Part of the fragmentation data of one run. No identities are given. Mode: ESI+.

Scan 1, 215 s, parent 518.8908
452.361 100
435.334 73

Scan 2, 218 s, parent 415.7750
415.776 88
406.768 33
378.207 86
377.224 47
360.197 100
359.212 25
343.237 30
342.185 39
293.686 72
265.123 95
264.141 44
247.112 46
237.143 80
228.158 68

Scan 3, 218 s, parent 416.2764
416.277 47
406.768 33
378.207 86
377.224 47
360.197 100
359.212 25
343.237 30
342.185 39
293.686 72
265.123 95
264.141 44
247.112 46
237.143 80
228.158 68

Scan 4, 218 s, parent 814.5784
814.579 100
792.597 19
774.586 6
661.503 1

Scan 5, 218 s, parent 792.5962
792.597 100
774.586 28
679.516 2
661.503 5
548.419 2
435.335 1
322.250 1

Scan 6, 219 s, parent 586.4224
586.425 100
577.915 20
577.422 18
566.431 31
529.879 14
521.369 12
435.335 33
418.783 87
341.246 40
228.161 51
227.175 33

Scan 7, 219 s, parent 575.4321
566.431 61
529.879 28
521.369 24
435.335 65
341.246 78
228.161 100
227.175 64

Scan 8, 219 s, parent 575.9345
566.431 61
529.879 28
521.369 24
435.335 65
341.246 78
228.161 100
227.175 64

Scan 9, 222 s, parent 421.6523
228.160 100

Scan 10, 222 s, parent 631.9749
475.827 49
475.325 100
228.160 96

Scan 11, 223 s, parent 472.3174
472.318 100
464.332 13
463.812 13
463.313 22
406.768 9
378.210 20
362.232 10
360.197 19
350.731 7
350.227 9
294.185 11
293.688 27
265.122 18
237.143 14
228.156 9

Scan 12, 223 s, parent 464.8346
454.335 10
453.346 28
452.361 24
435.334 37
434.349 10
378.210 9
360.197 9
341.245 30
340.261 20
339.276 25
322.249 78
321.265 15
228.160 40
227.176 23
226.193 22
209.166 100
208.181 9
96.081 11

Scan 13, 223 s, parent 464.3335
454.335 10
453.346 28
452.361 24
435.334 37
434.349 10
378.210 9
360.197 9
341.245 30
340.261 20
339.276 25
322.249 78
321.265 15
228.160 40
227.176 23
226.193 22
209.166 100
208.181 9
96.081 11

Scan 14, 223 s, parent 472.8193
472.818 100
464.332 29
463.812 29
463.313 48
406.768 19
378.210 43
362.232 21
360.197 40
350.731 15
350.227 20
294.185 25
293.688 59
265.122 39
237.143 30
228.156 19

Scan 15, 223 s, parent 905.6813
905.682 100
887.671 10

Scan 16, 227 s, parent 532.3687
532.369 70
452.361 33
436.319 20
435.334 53
434.350 23
341.245 61
340.261 27
339.276 28
322.250 100
321.266 17
228.160 58
227.176 36
226.192 23
114.092 57

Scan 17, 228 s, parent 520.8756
436.319 20
435.334 53
434.350 23
341.245 61
340.261 27
339.276 28
322.250 100
321.266 17
228.160 58
227.176 36
226.192 23
114.092 57

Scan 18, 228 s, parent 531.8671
531.867 100
452.361 22
436.319 13
435.334 35
434.350 15
341.245 40
340.261 18
339.276 19
322.250 66
321.266 11
228.160 39
227.176 24
226.192 16
114.092 37

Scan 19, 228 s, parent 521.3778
436.319 20
434.350 23
341.245 61
340.261 27
339.276 28
322.250 100
321.266 17
228.160 58
227.176 36
226.192 23
114.092 57

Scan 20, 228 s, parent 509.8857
436.319 20
435.334 53
434.350 23
341.245 61
340.261 27
339.276 28
322.250 100
321.266 17
228.160 58
227.176 36
226.192 23
114.092 57

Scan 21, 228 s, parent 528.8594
528.859 100
520.356 8
519.854 11

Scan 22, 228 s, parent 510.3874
436.319 20
435.334 53
434.350 23
341.245 61
340.261 27
339.276 28
322.250 100
321.266 17
228.160 58
227.176 36
226.192 23
114.092 57

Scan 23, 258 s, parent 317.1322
151.034 100

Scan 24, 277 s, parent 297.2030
277.148 100

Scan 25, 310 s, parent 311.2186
291.164 100

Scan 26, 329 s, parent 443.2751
370.184 100
354.188 18
270.131 15

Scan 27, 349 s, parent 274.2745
274.275 100

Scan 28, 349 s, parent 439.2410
439.240 13
326.158 100
254.136 9

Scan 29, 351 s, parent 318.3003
318.300 14
256.264 100

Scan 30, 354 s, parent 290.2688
242.248 100

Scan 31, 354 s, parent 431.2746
354.189 100
300.290 16
254.137 21
186.149 9

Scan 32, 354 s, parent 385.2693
354.189 100
300.290 16
254.137 21
186.149 9

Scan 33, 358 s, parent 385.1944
151.033 100

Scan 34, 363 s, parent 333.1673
209.118 100

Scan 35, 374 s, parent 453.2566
453.256 19
340.174 100

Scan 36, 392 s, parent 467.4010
354.189 100
276.119 4
254.137 20
186.149 10
72.081 4

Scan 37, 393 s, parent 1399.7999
955.519 20
949.503 8
942.486 4
933.537 36
911.544 10
489.255 16
483.240 6
467.273 100
467.226 2
445.291 17
427.280 6
399.285 11
354.189 2
314.196 3
214.145 4

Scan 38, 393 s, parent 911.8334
489.255 12
483.240 3
467.273 100
445.291 2
399.285 4
354.189 4
314.196 3
214.145 2
186.149 3

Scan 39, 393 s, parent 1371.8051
955.519 20
949.503 8
942.486 4
933.537 36
927.521 20
911.544 10
489.255 16
483.240 6
467.273 100
467.226 2
445.291 17
427.280 6
399.285 11
354.189 2
314.196 3
214.145 4
186.149 2

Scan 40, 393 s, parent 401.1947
138.022 100

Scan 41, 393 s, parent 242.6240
138.022 100

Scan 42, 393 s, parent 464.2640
384.166 7
369.174 15
354.189 11
353.203 9
309.201 18
291.194 16
271.152 10
270.102 100
261.183 5
252.091 32
242.107 82
226.114 6
225.146 12
208.100 14
206.086 13
186.149 22
156.034 70
110.028 5

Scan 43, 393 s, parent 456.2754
407.111 3
384.166 8
369.174 18
354.189 13
309.201 22
307.195 4
291.194 19
271.152 12
261.183 6
253.143 4
242.107 100
226.114 7
225.146 14
212.057 5
208.100 17
206.086 16
156.034 84
110.028 7

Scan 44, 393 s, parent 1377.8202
955.519 20
949.503 8
942.486 4
933.537 36
911.544 10
489.255 16
483.240 6
467.273 100
467.226 2
445.291 17
427.280 6
399.285 11
354.189 2
314.196 3
214.145 4
186.149 2

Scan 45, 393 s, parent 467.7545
354.189 100
276.119 4
254.137 20
186.149 10
72.081 4

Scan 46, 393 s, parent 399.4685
354.189 100
276.119 4
254.137 20
186.149 10
72.081 4

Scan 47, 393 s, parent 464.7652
384.166 7
369.174 15
354.189 11
353.203 9
339.213 7
309.201 18
291.194 16
271.152 10
270.102 100
252.091 32
242.107 82
226.114 6
225.146 12
208.100 14
206.086 13
186.149 22
156.034 70
110.028 5

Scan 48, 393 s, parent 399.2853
354.189 100
314.196 81
276.119 3
254.137 8
214.145 49
186.149 69
72.081 7

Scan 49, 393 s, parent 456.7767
407.111 4
384.166 10
369.174 21
354.189 15
323.122 4
309.201 26
307.195 5
291.194 23
271.152 15
261.183 7
253.143 5
226.114 9
225.146 17
212.057 6
208.100 21
206.086 19
156.034 100
110.028 8

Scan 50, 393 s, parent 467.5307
354.189 100
276.119 4
254.137 20
186.149 10
72.081 4

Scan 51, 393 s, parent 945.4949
927.521 6
911.544 6
489.255 12
483.240 3
467.273 100
445.291 2
399.285 4
314.196 3
214.145 2
186.149 3

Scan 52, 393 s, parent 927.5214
927.521 11
483.240 24
354.185 6
270.102 6
254.137 100
240.119 2
214.144 2
186.149 49
155.068 4
72.081 20
55.054 3

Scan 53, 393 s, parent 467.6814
354.189 100
276.119 4
254.137 20
186.149 10
72.081 4

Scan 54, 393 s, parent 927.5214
927.521 6
911.544 6
489.255 12
483.240 3
467.273 100
445.291 2
399.285 4
354.189 4
314.196 3
214.145 2
186.149 3

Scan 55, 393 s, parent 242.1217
138.022 100

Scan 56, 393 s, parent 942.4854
927.521 6
911.544 6
489.255 12
483.240 3
467.273 100
445.291 2
399.285 4
314.196 3
214.145 2
186.149 3

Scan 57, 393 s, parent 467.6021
354.189 100
276.119 4
254.137 20
186.149 10
72.081 4

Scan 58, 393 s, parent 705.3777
501.246 2
491.257 2
483.739 5
483.240 100
475.752 3
475.252 7
464.264 2
419.166 3
407.729 3
384.171 2
377.171 3
376.669 4
375.652 3
369.174 3
270.102 26

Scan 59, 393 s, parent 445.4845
354.189 100
276.119 4
254.137 20
186.149 10
72.081 4

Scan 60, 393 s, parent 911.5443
911.544 6
489.255 12
483.240 3
467.273 100
445.291 2
399.285 4
354.189 4
314.196 3
214.145 2
186.149 3

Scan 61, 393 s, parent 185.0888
138.022 100

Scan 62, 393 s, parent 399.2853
354.189 100
276.119 4
254.137 20
186.149 10
72.081 4

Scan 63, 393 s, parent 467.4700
354.189 100
276.119 4
254.137 20
186.149 10
72.081 4

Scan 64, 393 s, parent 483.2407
483.240 74
467.273 10
384.166 7
369.174 15
354.189 11
353.203 9
339.213 7
309.201 18
291.194 16
271.152 10
270.102 100
252.091 32
242.107 82
225.146 12
208.100 14
206.086 13
186.149 22
156.034 70

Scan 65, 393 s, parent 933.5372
933.537 11
927.521 55
911.544 47
798.464 2
729.351 7
700.399 4
516.213 2
505.228 4
499.210 6
498.204 3
489.255 100
483.240 29
445.291 19
427.280 11
399.285 38
232.155 2
214.145 18

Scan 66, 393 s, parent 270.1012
138.022 100

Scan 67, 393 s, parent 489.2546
489.255 5
467.273 30
354.189 100
276.119 4
254.137 20
186.149 10
72.081 4

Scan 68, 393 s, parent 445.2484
354.189 100
276.119 4
254.137 20
186.149 10
72.081 4

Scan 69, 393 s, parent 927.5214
927.521 100
911.544 23
752.343 3
731.843 4
714.381 4
698.401 6
545.217 6
505.228 5
486.239 3
483.240 81
464.771 3
464.264 3
399.285 10
369.174 3
354.057 4
314.196 11
271.109 5
214.145 5

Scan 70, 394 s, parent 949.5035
949.503 10
947.495 3
942.486 13
933.537 11
927.521 55
911.544 47
729.351 7
700.399 4
505.228 4
499.210 6
498.204 3
489.255 100
483.240 29
445.291 19
427.280 11
399.285 38
232.155 2
214.145 18

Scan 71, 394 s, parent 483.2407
467.273 30
354.189 100
276.119 4
254.137 20

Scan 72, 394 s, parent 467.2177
354.189 100
276.119 4
254.137 20
186.149 10

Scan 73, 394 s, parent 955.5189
955.519 53
950.505 8
949.503 10
947.495 3
942.486 13
933.537 11
911.544 47
729.351 7
700.399 4
516.213 2
505.228 4
489.255 100
445.291 19
427.280 11
399.285 38
232.155 2

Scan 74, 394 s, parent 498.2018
489.255 5
467.273 30
354.189 100
276.119 4
254.137 20
186.149 10

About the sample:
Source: Bacillus
MS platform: Waters Vion IMS QTof
Preparation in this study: Broth supernatant extracted with ethyl acetate, dried, resuspended in 1:1 acetonitrile:water with 1% formic acid, diluted in methanol, filtered. UPLC BEH C18 reversed phase, low pH, Vion IMS QTof.
Sample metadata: material: fermentation broth supernatant; extract: ethyl acetate; strain: Bacillus phylogenetic group B1; chromatography: Reversed phase; ACQUITY UPLC BEH C18 (50 x 2.1mm,1.7um)
Dataset: Metabolomics and Molecular Networking-Guided Screening of Bacillus-Derived Bioactive Compounds Against a Highly Lethal Vibrio Species
